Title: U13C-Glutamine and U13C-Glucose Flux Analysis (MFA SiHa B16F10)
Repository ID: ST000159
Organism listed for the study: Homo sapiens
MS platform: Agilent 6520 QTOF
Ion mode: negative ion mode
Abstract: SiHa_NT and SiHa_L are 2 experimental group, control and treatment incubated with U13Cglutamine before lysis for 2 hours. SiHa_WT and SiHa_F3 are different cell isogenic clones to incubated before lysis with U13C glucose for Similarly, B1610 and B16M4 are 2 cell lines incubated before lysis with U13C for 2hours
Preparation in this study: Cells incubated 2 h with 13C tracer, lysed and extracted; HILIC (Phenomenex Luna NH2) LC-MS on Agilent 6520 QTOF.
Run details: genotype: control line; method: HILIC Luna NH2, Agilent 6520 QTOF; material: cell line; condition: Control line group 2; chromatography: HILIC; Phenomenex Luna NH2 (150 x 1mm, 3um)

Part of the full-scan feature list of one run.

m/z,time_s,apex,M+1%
392.938,784,2.6e3,-
213.086,784,2.6e3,-
302.950,784,1.9e3,-
178.982,784,1.8e3,-
464.898,784,1.8e3,-
486.882,784,1.5e3,-
193.050,785,2.0e3,-
512.837,786,1.3e3,-
646.805,786,1.3e3,-
422.995,787,1.8e3,-
285.102,787,1.8e3,-
411.991,787,1.4e3,-
556.805,787,1.3e3,-
208.070,787,1.3e3,-
310.933,788,3.5e3,-
292.892,788,1.7e3,-
254.906,788,1.3e3,-
94.982,789,2.6e3,-
446.955,789,1.2e3,-
262.937,789,1.2e3,-
506.835,790,1.5e3,-
458.904,790,1.4e3,-
336.907,791,2.0e3,-
534.817,791,1.3e3,-
333.062,792,3.6e3,-
546.876,792,1.3e3,-
824.727,793,1.5e3,-
456.839,793,1.4e3,-
562.814,793,1.2e3,-
249.044,793,1.1e3,-
289.069,794,1.9e3,-
540.832,794,1.5e3,-
338.926,794,1.4e3,-
304.931,794,1.3e3,-
298.924,794,1.2e3,-
352.861,794,1.2e3,-
376.905,795,2.1e3,-
233.046,795,1.2e3,-
322.888,795,1.1e3,-
164.976,796,2.1e3,-
255.233,796,1.8e3,-
253.023,796,1.4e3,-
594.796,797,1.9e3,-
358.889,797,1.8e3,-
534.812,797,1.3e3,-
193.053,798,1.8e3,-
415.066,798,1.4e3,-
328.893,798,1.3e3,-
428.849,798,1.2e3,-
251.062,799,1.3e3,-
302.956,799,1.1e3,-
230.927,800,1.4e3,-
259.979,802,1.8e3,-
309.104,802,1.8e3,-
155.011,802,1.6e3,-
239.023,802,1.2e3,-
236.016,803,2.5e3,-
133.036,803,2.3e3,-
289.060,803,1.6e3,-
299.967,803,1.2e3,-
373.052,803,1.1e3,-
157.022,804,2.2e3,-
332.032,804,1.3e3,-
136.044,805,1.5e3,-
301.062,805,1.2e3,-
966.997,805,1.2e3,-
194.007,805,1.2e3,-
357.027,806,2.2e3,-
253.037,806,2.0e3,-
156.020,806,1.7e3,-
341.989,806,1.6e3,-
252.039,807,3.0e3,-
332.035,807,1.6e3,-
316.993,807,1.5e3,-
318.009,807,1.3e3,-
465.007,808,1.9e3,-
383.972,808,1.5e3,-
574.983,808,1.4e3,-
154.059,808,1.4e3,-
358.004,808,1.3e3,-
381.964,809,3.0e3,-
208.067,809,1.4e3,-
230.056,809,1.3e3,-
173.042,810,3.4e3,-
130.043,810,3.2e3,-
288.003,810,2.2e3,-
131.045,810,1.7e3,-
318.090,810,1.5e3,-
209.021,810,1.5e3,-
482.068,810,1.5e3,-
314.135,810,1.4e3,-
572.976,810,1.4e3,-
399.036,810,1.4e3,-
403.046,810,1.4e3,-
509.011,810,1.3e3,-
372.025,810,1.3e3,-
570.974,810,1.3e3,-
395.986,810,1.2e3,-
359.044,811,3.4e3,-
285.999,811,3.1e3,-
361.051,811,2.9e3,-
363.056,811,2.0e3,-
467.012,811,1.7e3,-
254.043,811,1.6e3,-
364.061,811,1.5e3,-
233.055,811,1.2e3,-
376.108,811,1.2e3,-
291.052,812,2.6e3,-
277.002,812,2.5e3,-
210.026,812,2.3e3,-
317.089,812,2.2e3,-
341.069,812,2.0e3,-
253.040,812,2.0e3,-
133.043,812,2.0e3,-
307.980,812,1.8e3,-
355.995,812,1.6e3,-
401.041,812,1.6e3,-
504.998,812,1.3e3,-
340.073,812,1.3e3,-
363.973,812,1.2e3,-
442.081,812,1.1e3,-
228.048,813,2.4e3,-
290.026,813,2.1e3,-
362.057,813,1.8e3,-
507.007,813,1.5e3,-
360.045,813,1.5e3,-
342.080,813,1.3e3,-
527.921,813,1.3e3,-
276.000,814,3.6e3,-
315.990,814,2.5e3,-
339.067,814,2.0e3,-
251.055,814,2.0e3,-
382.970,814,2.0e3,-
337.064,814,1.9e3,-
468.021,814,1.4e3,-
318.000,814,1.3e3,-
129.040,814,1.2e3,-
485.921,815,3.4e3,39
421.955,815,2.3e3,-
336.116,815,1.8e3,-
525.917,815,1.6e3,-
208.067,815,1.5e3,-
211.031,815,1.4e3,-
440.945,815,1.2e3,-
192.070,817,1.4e3,-
488.928,817,1.2e3,-
328.889,817,1.2e3,-
380.961,818,2.2e3,-
164.973,818,2.0e3,-
289.064,818,1.6e3,-
591.885,818,1.3e3,-
274.999,818,1.2e3,-
487.928,819,1.9e3,-
422.967,819,1.3e3,-
546.834,819,1.3e3,-
525.913,820,1.7e3,-
357.170,820,1.4e3,-
336.959,820,1.3e3,-
434.942,820,1.2e3,-
291.057,822,3.7e3,-
267.094,822,2.5e3,-
177.985,822,1.7e3,-
380.955,822,1.2e3,-
313.187,823,1.9e3,-
203.057,823,1.4e3,-
263.071,824,3.2e3,-
180.955,824,1.8e3,-
373.058,825,1.3e3,-
550.084,827,1.8e3,-
262.924,827,1.2e3,-
256.917,827,1.2e3,-
502.983,828,3.2e3,-
336.909,828,1.6e3,-
608.947,829,1.5e3,-
222.928,830,2.7e3,-
304.931,830,1.3e3,-
672.134,830,1.3e3,-
689.101,830,1.1e3,-
358.938,831,1.4e3,-
275.107,831,1.3e3,-
280.901,831,1.2e3,-
967.001,831,1.2e3,-
999.925,831,1.1e3,-
567.054,832,2.7e3,25
540.054,832,1.8e3,-
956.977,832,1.3e3,-
562.035,832,1.2e3,-
367.886,832,1.1e3,-
662.101,832,1.1e3,-
545.069,833,3.4e3,-
285.049,833,2.7e3,-
289.065,833,1.8e3,-
263.069,834,2.9e3,-
667.119,834,2.1e3,29
376.905,834,2.1e3,-
336.906,834,1.8e3,-
260.024,834,1.7e3,-
718.760,834,1.7e3,-
347.884,834,1.4e3,-
568.955,835,2.6e3,-
251.064,835,2.4e3,-
550.089,835,1.9e3,-
572.070,835,1.5e3,-
183.007,835,1.4e3,-
310.930,836,3.1e3,-
368.884,836,2.2e3,-
608.952,836,1.6e3,-
255.021,836,1.4e3,-
218.974,836,1.2e3,-
416.896,836,1.1e3,-
164.969,837,3.2e3,-
344.870,837,1.6e3,-
230.928,838,3.5e3,-
162.962,838,2.5e3,-
233.048,838,1.8e3,-
652.789,838,1.2e3,-
488.820,838,1.1e3,-
450.834,839,1.8e3,-
283.264,839,1.7e3,-
243.044,840,2.2e3,-
930.688,840,2.0e3,-
221.060,840,1.9e3,-
824.724,841,3.2e3,-
180.951,841,1.6e3,-
255.233,841,1.5e3,-
336.959,841,1.3e3,-
300.901,841,1.2e3,-
280.900,841,1.2e3,-
434.856,842,3.6e3,-
158.951,842,1.9e3,-
292.892,842,1.2e3,-
99.007,842,1.2e3,-
612.796,843,3.4e3,-
546.825,843,2.0e3,-
257.045,843,1.8e3,-
347.888,843,1.2e3,-
512.832,844,2.3e3,-
540.819,844,2.1e3,-
344.873,844,1.5e3,-
352.862,844,1.5e3,-
281.059,844,1.4e3,-
173.103,845,1.8e3,-
198.912,845,1.7e3,-
562.801,845,1.7e3,-
268.926,846,1.2e3,-
456.837,847,2.0e3,-
204.915,847,1.5e3,-
594.783,847,1.3e3,-
328.893,848,2.1e3,-
180.955,848,1.7e3,-
255.022,848,1.5e3,-
322.887,849,1.9e3,-
289.067,849,1.8e3,-
534.814,850,2.1e3,-
556.797,850,1.7e3,-
344.868,850,1.6e3,-
180.952,851,1.5e3,-
286.900,852,1.3e3,-
258.925,852,1.2e3,-
244.908,853,1.5e3,-
257.048,853,1.4e3,-
291.056,854,2.4e3,-
428.851,854,2.1e3,-
140.941,854,1.1e3,-
506.832,855,3.3e3,-
285.098,855,2.1e3,-
350.873,855,2.0e3,-
344.870,855,1.6e3,-
146.030,855,1.2e3,-
178.983,856,1.4e3,-
292.893,857,1.3e3,-
277.008,859,1.4e3,-
257.044,859,1.4e3,-
124.964,860,1.8e3,-
289.066,860,1.7e3,-
310.926,861,2.2e3,-
253.022,861,1.9e3,-
275.107,861,1.3e3,-
238.903,862,1.3e3,-
256.914,863,1.6e3,-
164.968,866,2.8e3,-
142.022,867,1.7e3,-
198.914,869,1.8e3,-
192.070,870,1.8e3,-
433.291,870,1.2e3,-
405.158,871,2.5e3,-
455.963,871,1.9e3,-
222.931,871,1.7e3,-
280.892,871,1.5e3,-
202.055,871,1.3e3,-
346.065,872,1.7e3,-
196.993,872,1.2e3,-
416.272,873,1.6e3,-
389.993,873,1.2e3,-
255.236,873,1.2e3,-
256.902,874,3.4e3,-
178.976,874,2.9e3,-
322.012,874,2.9e3,-
375.976,874,2.1e3,-
435.943,874,1.9e3,-
286.989,874,1.8e3,-
382.031,874,1.7e3,-
286.045,874,1.5e3,-
420.013,874,1.4e3,-
350.003,875,2.1e3,-
605.919,875,1.6e3,-
278.882,875,1.6e3,-
340.914,875,1.5e3,-
421.974,875,1.3e3,-
200.902,876,2.4e3,-
318.872,876,1.6e3,-
348.890,876,1.6e3,-
599.036,876,1.5e3,-
318.923,876,1.3e3,-
291.092,876,1.3e3,-
158.949,876,1.3e3,-
218.913,877,3.3e3,-
174.060,877,2.5e3,-
95.964,877,2.0e3,-
441.948,877,2.0e3,-
270.934,877,1.9e3,-
324.084,877,1.7e3,-
605.035,877,1.3e3,-
983.001,877,1.3e3,-
236.922,878,2.4e3,-
274.906,878,2.2e3,-
350.006,878,2.0e3,-
280.889,878,1.7e3,-
527.064,878,1.6e3,-
561.072,878,1.6e3,-
328.165,878,1.3e3,-
240.894,879,1.8e3,-
357.172,879,1.7e3,-
240.954,879,1.4e3,-
401.977,879,1.2e3,-
399.989,880,2.5e3,-
167.036,880,2.0e3,-
288.922,880,1.9e3,-
461.114,880,1.6e3,-
435.949,880,1.5e3,-
276.892,880,1.2e3,-
242.949,880,1.2e3,-
483.095,881,3.6e3,-
521.081,881,2.3e3,-
152.014,881,1.7e3,-
214.939,881,1.5e3,-
295.991,881,1.3e3,-
583.054,881,1.3e3,38
196.932,882,2.7e3,-
258.910,882,2.2e3,-
435.944,882,1.7e3,-
296.890,882,1.6e3,-
384.013,883,1.7e3,-
277.129,883,1.7e3,-
310.008,883,1.6e3,-
319.090,883,1.2e3,-
261.128,883,1.2e3,-
356.025,884,2.6e3,-
416.270,884,2.1e3,-
297.107,884,2.0e3,25
123.994,884,1.8e3,-
154.063,884,1.3e3,-
173.100,885,1.3e3,-
705.992,885,1.3e3,-
283.266,886,1.4e3,-
247.050,887,1.9e3,-
118.957,887,1.7e3,-
256.904,888,2.7e3,-
258.918,891,2.1e3,-
174.060,891,2.1e3,-
180.951,891,1.2e3,-
285.100,893,1.3e3,-
314.926,893,1.2e3,-
162.964,894,1.9e3,-
271.099,894,1.7e3,27
314.921,894,1.2e3,-
98.954,895,3.7e3,-
247.053,896,1.7e3,-
270.934,896,1.5e3,-
178.979,897,1.4e3,-
134.974,898,3.5e3,-
218.915,898,1.5e3,-
289.115,900,1.3e3,-
289.065,901,1.8e3,-
146.030,902,1.3e3,-
350.871,903,1.1e3,-
162.964,905,1.6e3,-
247.056,906,1.6e3,-
255.024,906,1.6e3,-
289.110,906,1.2e3,-
162.962,909,1.5e3,-
433.288,910,1.2e3,-
146.029,913,1.1e3,-
260.999,914,1.7e3,-
204.914,915,2.2e3,-
314.027,916,1.3e3,-
239.017,918,2.6e3,-
464.092,918,1.2e3,-
253.022,919,2.5e3,-
283.265,919,1.4e3,-
